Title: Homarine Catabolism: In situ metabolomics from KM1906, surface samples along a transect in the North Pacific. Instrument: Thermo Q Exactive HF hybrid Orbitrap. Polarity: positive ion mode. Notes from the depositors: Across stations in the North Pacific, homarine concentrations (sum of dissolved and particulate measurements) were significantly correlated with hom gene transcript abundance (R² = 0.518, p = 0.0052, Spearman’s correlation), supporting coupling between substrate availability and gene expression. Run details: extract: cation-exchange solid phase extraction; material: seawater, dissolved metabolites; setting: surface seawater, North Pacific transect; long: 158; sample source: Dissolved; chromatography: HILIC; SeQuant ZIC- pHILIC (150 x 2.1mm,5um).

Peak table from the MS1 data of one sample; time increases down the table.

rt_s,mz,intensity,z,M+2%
937,195.122,1.8e4,-,-
938,105.034,1.9e4,-,-
939,111.081,1.9e4,-,-
940,127.075,1.7e4,-,-
941,120.056,4.2e4,-,-
941,117.102,2.9e4,-,-
941,107.061,2.2e4,-,-
941,383.876,2.0e4,-,-
941,135.067,1.9e4,-,-
942,422.869,5.5e4,-,-
942,96.056,4.9e4,-,-
942,125.038,4.3e4,-,-
942,85.051,3.9e4,-,-
942,69.045,3.0e4,-,-
942,321.914,3.0e4,-,-
942,86.097,2.4e4,-,-
942,369.135,2.3e4,-,-
942,144.081,2.1e4,-,-
943,97.051,2.1e4,-,-
944,393.957,1.8e4,-,-
944,346.982,1.7e4,-,-
944,148.112,1.7e4,-,-
944,398.913,2.2e4,-,-
945,239.128,2.2e4,-,-
945,367.094,1.9e4,-,-
946,482.836,2.4e4,-,-
946,140.082,2.0e4,-,-
946,411.056,1.7e4,-,-
947,89.108,7.2e4,-,-
948,473.897,2.5e4,-,-
949,131.162,1.8e4,-,-
950,77.039,3.7e4,-,-
951,106.972,2.6e4,-,-
951,470.938,2.4e4,-,-
951,227.516,2.1e4,-,-
951,300.977,2.1e4,-,-
951,441.903,2.0e4,-,-
953,211.097,2.0e4,-,-
953,504.861,2.0e4,-,-
953,166.050,1.8e4,-,-
953,477.869,1.7e4,-,-
955,125.096,1.7e4,-,-
956,274.894,2.5e4,-,-
956,63.064,1.7e4,-,-
957,133.097,7.2e4,-,-
959,200.968,2.3e4,-,-
959,382.877,5.5e4,-,-
959,172.116,1.9e4,-,-
959,420.332,1.9e4,-,-
960,143.011,1.9e4,-,-
960,214.984,1.8e4,-,-
961,67.042,1.9e4,-,-
962,116.071,6.3e4,-,-
964,115.087,2.5e4,-,-
964,207.018,2.5e4,-,-
964,115.076,1.7e4,-,-
965,244.933,3.8e4,-,-
969,393.958,1.9e4,-,-
970,395.920,4.3e4,-,-
973,381.880,1.9e4,-,-
973,208.127,1.8e4,-,-
973,343.896,1.7e4,-,-
974,124.041,3.2e4,-,-
974,404.859,2.3e4,-,-
974,193.002,2.2e4,-,-
974,438.842,1.7e4,-,-
976,480.859,2.0e4,-,-
977,552.871,2.5e4,-,-
977,475.893,2.3e4,-,-
977,582.838,1.7e4,-,-
977,441.902,1.7e4,-,-
978,313.983,2.7e4,-,-
978,230.916,1.9e4,-,-
979,397.915,4.2e4,-,-
979,227.509,1.7e4,-,-
979,105.034,1.7e4,-,-
980,162.907,4.4e4,-,-
980,373.949,2.2e4,-,-
980,213.160,1.7e4,-,-
981,470.938,1.9e4,-,-
982,322.910,9.0e4,-,-
982,318.939,4.0e4,-,-
983,390.964,3.1e4,-,-
983,240.884,2.6e4,-,-
985,112.062,1.1e5,-,-
985,159.022,2.0e4,-,-
987,77.039,4.5e4,-,-
987,334.090,1.9e4,-,-
988,73.040,1.7e4,-,-
988,89.035,2.7e4,-,-
988,477.869,2.4e4,-,-
988,174.113,1.8e4,-,-
988,97.051,1.8e4,-,-
988,369.135,1.8e4,-,-
989,186.952,3.4e4,-,-
989,416.861,1.7e4,-,-
990,70.041,1.8e4,-,-
993,184.889,5.6e4,-,-
993,77.039,4.3e4,-,-
993,198.185,2.3e4,-,-
993,300.977,2.2e4,-,-
993,97.065,2.1e4,-,-
993,163.033,1.9e4,-,-
993,358.201,1.7e4,-,-
994,227.503,2.2e4,-,-
994,117.139,2.1e4,-,-
994,323.910,2.0e4,-,-
994,185.117,1.7e4,-,-
995,128.107,2.3e4,-,-
996,334.090,1.7e4,-,-
998,462.147,1.9e4,-,-
998,127.087,1.9e4,-,-
999,78.956,4.5e4,-,-
999,392.960,3.0e4,-,-
1006,280.899,1.9e4,-,-
1006,480.859,1.7e4,-,-
1007,246.099,2.2e4,-,-
1007,67.042,1.8e4,-,-
1007,314.147,1.7e4,-,-
1008,379.901,2.2e4,-,-
1010,197.008,1.7e4,-,-
1011,111.039,1.9e4,-,-
1011,185.117,1.7e4,-,-
1012,77.039,3.6e4,-,-
1012,380.897,2.1e4,-,-
1013,124.041,3.2e4,-,-
1013,441.902,1.9e4,-,-
1014,356.880,3.5e4,-,-
1015,340.268,2.4e4,-,-
1015,299.943,2.2e4,-,-
1016,506.852,2.3e4,-,-
1016,97.065,2.1e4,-,-
1016,315.920,3.0e4,-,-
1016,185.154,1.8e4,-,-
1017,399.891,5.8e4,-,-
1017,479.862,2.6e4,-,-
1017,304.937,2.3e4,-,-
1017,143.107,1.7e4,-,-
1017,171.101,1.7e4,-,-
1018,502.881,2.9e4,-,-
1018,230.175,1.9e4,-,-
1018,582.838,1.7e4,-,-
1019,136.950,5.6e4,-,-
1020,195.122,1.7e4,-,-
1023,441.902,1.8e4,-,-
1024,239.932,1.8e4,-,-
1028,143.011,1.8e4,-,-
1028,496.873,1.8e4,-,-
1028,289.248,1.7e4,-,-
1030,250.051,2.6e4,-,-
1030,246.099,2.0e4,-,-
1031,167.107,2.6e4,-,-
1032,96.056,4.7e4,-,-
1032,77.039,4.2e4,-,-
1032,212.165,1.9e4,-,-
1032,318.900,1.7e4,-,-
1033,97.040,6.4e4,-,-
1033,85.051,4.9e4,-,-
1033,69.045,3.0e4,-,-
1033,70.041,2.5e4,-,-
1033,144.081,2.1e4,-,-
1033,98.060,2.0e4,-,-
1033,227.497,1.8e4,-,-
1034,141.051,7.3e4,-,-
1034,120.056,4.3e4,-,-
1034,113.046,2.2e4,-,-
1034,228.105,2.1e4,-,-
1034,86.097,2.1e4,-,-
1035,334.090,2.1e4,-,-
1035,159.022,2.1e4,-,-
1035,97.051,1.9e4,-,-
1035,357.973,1.7e4,-,-
1036,300.885,4.8e4,-,-
1036,184.920,1.8e4,-,-
1036,136.076,1.8e4,-,-
1036,183.102,1.7e4,-,-
1037,102.092,1.0e5,-,-
1037,136.950,6.9e4,-,-
1038,298.902,1.7e4,-,-
1039,280.984,1.8e4,-,-
1041,186.185,2.5e4,-,-
1041,110.060,1.7e4,-,-
1042,240.918,4.9e4,-,-
1042,294.972,2.4e4,-,-
1042,380.898,1.9e4,-,-
1042,552.871,1.9e4,-,-
1042,375.116,1.9e4,-,-
1042,236.898,1.8e4,-,-
1042,421.873,1.7e4,-,-
1043,124.041,3.3e4,-,-
1043,333.056,2.4e4,-,-
1043,536.863,2.0e4,-,-
1043,128.144,1.7e4,-,-
1044,89.060,2.2e4,-,-
1044,378.862,2.1e4,-,-
1044,63.064,1.9e4,-,-
1044,249.185,1.8e4,-,-
1044,416.862,1.8e4,-,-
1044,120.972,6.3e4,-,-
1044,77.039,5.1e4,-,-
1044,252.045,2.8e4,-,-
1044,218.895,2.1e4,-,-
1044,101.035,1.9e4,-,-
1044,227.492,1.9e4,-,-
1044,404.859,1.8e4,-,-
1044,213.077,1.8e4,-,-
1045,142.948,9.7e4,-,-
1045,506.853,1.9e4,-,-
1045,316.188,1.9e4,-,-
1046,122.006,8.2e4,-,-
1046,180.940,1.8e4,-,-
1047,277.098,3.3e4,-,-
1047,186.912,2.9e4,-,-
1047,217.950,2.4e4,-,-
1047,138.066,2.0e4,-,-
1047,122.060,1.9e4,-,-
1047,100.025,1.8e4,-,-
1047,112.095,1.7e4,-,-
1049,278.903,8.5e4,-,-
1049,186.944,7.5e4,-,-
1049,101.079,2.2e4,-,-
1049,100.051,1.9e4,-,-
1050,203.956,1.0e5,-,-
1050,276.921,1.8e4,-,-
1050,300.977,1.8e4,-,-
1050,127.112,1.7e4,-,-
1052,297.960,2.9e4,-,-
1052,346.982,2.2e4,-,-
1052,139.112,1.8e4,-,-
1053,140.959,4.8e4,-,-
1053,308.886,2.4e4,-,-
1053,212.936,2.4e4,-,-
1053,188.128,2.4e4,-,-
1053,143.107,1.9e4,-,-
1053,179.010,1.8e4,-,-
1054,171.959,2.1e4,-,-
1054,198.950,2.0e4,-,-
1054,84.058,2.0e4,-,-
1054,298.902,2.0e4,-,-
1054,173.081,1.8e4,-,-
1054,279.903,1.8e4,-,-
1055,96.958,1.0e5,-,-
1055,275.928,2.7e4,-,-
1055,107.967,2.1e4,-,-
1055,176.962,2.1e4,-,-
1055,438.843,2.0e4,-,-
1055,227.489,2.0e4,-,-
1056,296.918,2.9e4,-,-
1056,274.894,2.4e4,-,-
1056,202.933,2.2e4,-,-
1056,230.916,2.1e4,-,-
1056,125.107,1.9e4,-,-
1056,195.974,1.7e4,-,-
1057,164.930,8.4e4,-,-
1057,379.901,2.2e4,-,-
1057,84.081,2.0e4,-,-
1057,232.114,1.7e4,-,-
1057,220.925,7.7e4,-,-
1057,418.894,3.4e4,-,-
1057,129.957,2.9e4,-,-
1057,338.870,1.9e4,-,-
1057,115.050,1.8e4,-,-
1057,358.201,1.8e4,-,-
1057,522.872,1.7e4,-,-
1057,156.077,1.7e4,-,-
1057,109.076,1.7e4,-,-
1058,130.086,5.7e4,-,-
1058,351.937,3.3e4,-,-
1058,340.348,1.7e4,-,-
1059,226.936,2.6e4,-,-
1059,335.978,2.3e4,-,-
1060,186.197,1.8e4,-,-
1061,218.936,6.2e4,-,-
1061,374.903,3.6e4,-,-
1061,208.934,2.5e4,-,-
1061,198.950,2.0e4,-,-
1061,250.892,1.8e4,-,-
1062,268.893,6.2e4,-,-
1062,452.881,5.2e4,-,-
1062,147.113,4.7e4,-,-
1062,274.910,3.5e4,-,-
1062,242.907,3.3e4,-,-
1062,120.024,1.8e4,-,-
1062,370.982,1.8e4,-,-
1063,375.937,4.5e4,-,-
1063,82.014,2.1e4,-,-
1064,502.881,2.4e4,-,-
1064,175.054,1.7e4,-,-
1064,380.898,1.7e4,-,-
1068,640.787,2.8e4,-,-
1068,186.149,2.1e4,-,-
1068,368.827,1.7e4,-,-
1069,75.094,1.8e4,-,-
1069,211.097,1.8e4,-,-
1069,182.027,1.8e4,-,-
1070,347.878,1.2e5,-,-
1070,403.836,1.9e4,-,-
1070,412.816,1.9e4,-,-
1070,520.355,3.2e4,-,-
1070,540.740,2.4e4,-,-
1070,128.093,2.3e4,-,-
1070,153.077,2.3e4,-,-
1070,404.830,1.8e4,-,-
1071,544.798,2.2e4,-,-
1071,105.034,1.9e4,-,-
1071,411.056,1.7e4,-,-
1072,602.747,4.8e4,-,-
1072,366.911,4.6e4,-,-
1072,490.893,3.3e4,-,-
1072,808.632,3.1e4,-,-
1072,337.890,2.7e4,-,-
1072,404.870,2.4e4,-,-
1072,239.128,2.3e4,-,-
1072,625.725,1.7e4,-,-
1072,173.081,1.7e4,-,-
1073,382.888,8.6e4,-,-
1073,341.862,6.0e4,-,-
1073,576.805,3.6e4,-,-
1073,423.915,3.3e4,-,-
1073,381.854,3.0e4,-,-
1073,286.874,2.6e4,-,-
1073,320.929,2.5e4,-,-
1073,227.485,2.4e4,-,-
1073,403.874,2.3e4,-,-
1073,255.116,2.1e4,-,-
1073,151.096,1.8e4,-,-
1073,619.773,1.8e4,-,-
1073,98.060,1.7e4,-,-
1074,285.964,9.1e4,-,-
1074,793.766,7.5e4,-,-
1074,754.758,6.9e4,-,-
1074,325.885,3.9e4,-,-
1074,495.849,3.8e4,-,-
1074,562.719,3.3e4,-,-
1074,67.042,2.0e4,-,-
1075,798.721,8.3e4,-,-
1075,771.783,7.7e4,-,-
1075,781.695,7.6e4,-,-
1075,278.862,6.8e4,-,-
1075,542.890,6.8e4,-,-
1075,803.676,6.6e4,-,-
1075,788.810,5.9e4,-,-
1075,264.893,4.3e4,-,-
1075,581.761,3.7e4,-,-
1075,603.742,3.4e4,-,-
1075,531.885,3.1e4,-,-
1075,195.088,2.8e4,-,-
1075,786.650,2.8e4,-,-
1075,764.667,2.5e4,-,-
1075,302.990,2.5e4,-,-
1075,166.050,2.0e4,-,-
1075,344.808,1.8e4,-,-
1075,115.076,1.8e4,-,-
1075,564.871,1.8e4,-,-
1075,166.144,1.7e4,-,-
1076,776.739,1.2e5,-,-
1076,502.786,9.8e4,-,-
1076,568.734,8.1e4,-,-
1076,298.959,6.1e4,-,-
1076,344.929,5.5e4,-,-
1076,569.827,5.3e4,-,-
1076,592.836,4.7e4,-,-
1076,516.863,4.3e4,-,-
1076,759.713,4.1e4,-,-
1076,535.781,3.8e4,-,-
1076,400.899,2.8e4,-,-
1076,276.964,2.6e4,-,-
1076,198.149,2.5e4,-,-
1076,830.612,2.4e4,-,-
1076,111.081,2.1e4,-,-
1076,232.114,2.1e4,-,-
1076,127.075,2.0e4,-,-
1076,170.154,1.9e4,-,-
1076,265.177,1.8e4,-,-
1076,140.126,1.8e4,-,-
1076,228.105,1.7e4,-,-
1077,319.880,5.8e4,-,-
1077,547.845,5.7e4,-,-
1077,597.791,5.5e4,-,-
1077,322.826,3.6e4,-,-
1077,352.937,3.5e4,-,-
1077,624.728,3.1e4,-,-
1077,521.818,2.9e4,-,-
1077,258.930,2.8e4,-,-
1077,557.762,2.3e4,-,-
1077,159.157,2.1e4,-,-
1077,394.906,2.0e4,-,-
1077,347.867,2.0e4,-,-
1077,591.809,2.0e4,-,-
1077,100.040,1.8e4,-,-
1077,552.806,1.8e4,-,-
1078,77.039,4.8e4,-,-
1078,574.825,3.0e4,-,-
1078,359.872,2.6e4,-,-
1078,213.160,2.1e4,-,-
1078,212.165,1.7e4,-,-
1079,300.844,7.6e4,-,-
1079,357.892,3.4e4,-,-
1079,420.332,1.7e4,-,-
1079,131.162,1.7e4,-,-
